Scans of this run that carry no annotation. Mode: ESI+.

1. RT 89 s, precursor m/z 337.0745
236.920 (100), 158.832 (96), 91.936 (88), 87.087 (83)

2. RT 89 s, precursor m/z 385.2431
175.045 (100), 242.634 (31), 98.825 (28), 118.675 (28), 76.056 (26), 54.153 (22)

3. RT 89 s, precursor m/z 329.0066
104.993 (100), 227.022 (39), 326.123 (21), 271.563 (21), 220.356 (16), 60.167 (15), 53.383 (14), 111.529 (14), 57.247 (13)

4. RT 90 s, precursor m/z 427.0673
276.104 (100), 99.027 (90), 205.966 (73), 106.098 (69)

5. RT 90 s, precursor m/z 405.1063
91.058 (100), 107.053 (58), 359.035 (28), 149.840 (26), 248.315 (26), 163.834 (26), 214.200 (24), 95.939 (23)

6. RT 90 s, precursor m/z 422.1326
371.065 (100), 91.058 (82), 89.097 (75), 56.952 (69)

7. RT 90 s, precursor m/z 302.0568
302.061 (100), 253.393 (15), 71.948 (14), 139.011 (13), 127.188 (13), 165.493 (13)

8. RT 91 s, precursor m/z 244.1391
119.019 (100), 161.066 (87), 137.030 (68), 179.076 (68), 142.035 (60), 160.045 (32), 101.009 (8), 184.082 (5), 141.032 (2)

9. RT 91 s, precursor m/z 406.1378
66.945 (100), 215.044 (98), 118.955 (96), 180.961 (94), 109.056 (91), 90.053 (85)

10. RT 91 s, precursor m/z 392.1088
91.058 (100), 107.931 (42), 380.170 (36), 325.795 (32), 304.028 (31)

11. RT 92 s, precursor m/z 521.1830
59.061 (100), 247.117 (6), 284.192 (5), 92.914 (5), 179.917 (5), 87.075 (4)

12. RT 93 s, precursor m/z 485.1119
485.112 (100), 324.658 (2), 273.253 (2), 139.877 (2), 135.818 (2), 140.853 (2), 95.108 (2)

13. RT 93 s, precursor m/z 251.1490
167.055 (100), 209.102 (19), 149.045 (12), 169.035 (5), 228.023 (2)

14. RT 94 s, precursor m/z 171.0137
89.072 (100), 72.045 (63), 171.014 (53), 52.971 (42), 50.895 (30)

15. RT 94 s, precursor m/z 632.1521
526.439 (100), 390.071 (98), 333.865 (96), 566.196 (95), 239.147 (94), 326.208 (87), 58.988 (78), 251.166 (76), 50.987 (74), 52.893 (69)

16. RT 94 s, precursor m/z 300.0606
300.062 (100), 286.028 (11), 282.054 (5), 284.028 (3), 91.058 (3), 269.997 (2), 190.056 (2), 227.122 (2), 209.067 (2), 202.170 (2), 51.936 (1)

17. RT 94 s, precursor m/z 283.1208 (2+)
225.043 (100), 223.063 (54), 301.059 (22), 227.022 (11), 285.029 (4), 285.006 (3)

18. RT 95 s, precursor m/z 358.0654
300.062 (100), 91.058 (20), 299.061 (18), 284.031 (9), 288.007 (7), 191.106 (7), 282.052 (5), 287.008 (4), 73.048 (4), 93.055 (4), 358.070 (4), 92.057 (3), 74.047 (2), 135.825 (2)

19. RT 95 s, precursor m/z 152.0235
66.527 (100), 51.491 (93), 77.491 (91), 54.990 (90), 64.314 (82)

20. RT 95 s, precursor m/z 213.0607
171.032 (100), 171.014 (79), 171.049 (55), 105.945 (23)

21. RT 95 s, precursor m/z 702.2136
552.938 (100), 516.651 (88), 326.627 (81), 120.829 (78), 193.438 (77), 210.685 (75), 91.424 (70), 93.371 (70), 59.920 (64), 59.115 (62)

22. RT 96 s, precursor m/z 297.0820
283.030 (100), 281.050 (34), 266.999 (26), 91.058 (23), 73.048 (15), 225.043 (14), 265.019 (8), 295.219 (2), 251.003 (2)

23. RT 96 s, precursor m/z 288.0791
228.023 (100), 248.011 (45), 104.993 (43), 231.769 (38), 235.162 (36), 148.129 (33)

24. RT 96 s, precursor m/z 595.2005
546.293 (100), 439.342 (97), 75.908 (92), 129.120 (88), 74.096 (78), 59.061 (78), 64.081 (74)

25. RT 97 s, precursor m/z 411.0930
411.093 (100), 78.366 (2), 108.552 (2), 123.264 (2), 255.867 (2), 409.564 (2), 87.677 (2)

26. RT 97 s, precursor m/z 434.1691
91.058 (100), 78.052 (62), 101.077 (58), 253.290 (58)

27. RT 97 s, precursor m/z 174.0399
169.034 (100), 114.204 (19), 161.333 (19), 62.805 (18), 64.659 (17), 59.587 (17), 78.505 (17), 50.434 (16)

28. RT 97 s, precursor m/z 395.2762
395.276 (100), 114.096 (9), 248.013 (9), 367.987 (9), 102.093 (9), 81.941 (8)

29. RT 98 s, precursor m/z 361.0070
301.059 (100), 344.977 (36), 192.964 (18), 303.060 (15), 208.798 (14), 184.983 (13), 138.118 (13)

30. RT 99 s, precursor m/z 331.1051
214.790 (100), 85.725 (96), 62.840 (92), 90.697 (87), 81.598 (85), 71.935 (84)

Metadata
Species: Homo sapiens
MS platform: Thermo Scientific Q Exactive Orbitrap
Method: lipidomics positive mode
Treatment: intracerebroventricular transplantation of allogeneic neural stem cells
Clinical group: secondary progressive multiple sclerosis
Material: cerebrospinal fluid
Time: 1 month after transplantation
This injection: time group: FU1
Project: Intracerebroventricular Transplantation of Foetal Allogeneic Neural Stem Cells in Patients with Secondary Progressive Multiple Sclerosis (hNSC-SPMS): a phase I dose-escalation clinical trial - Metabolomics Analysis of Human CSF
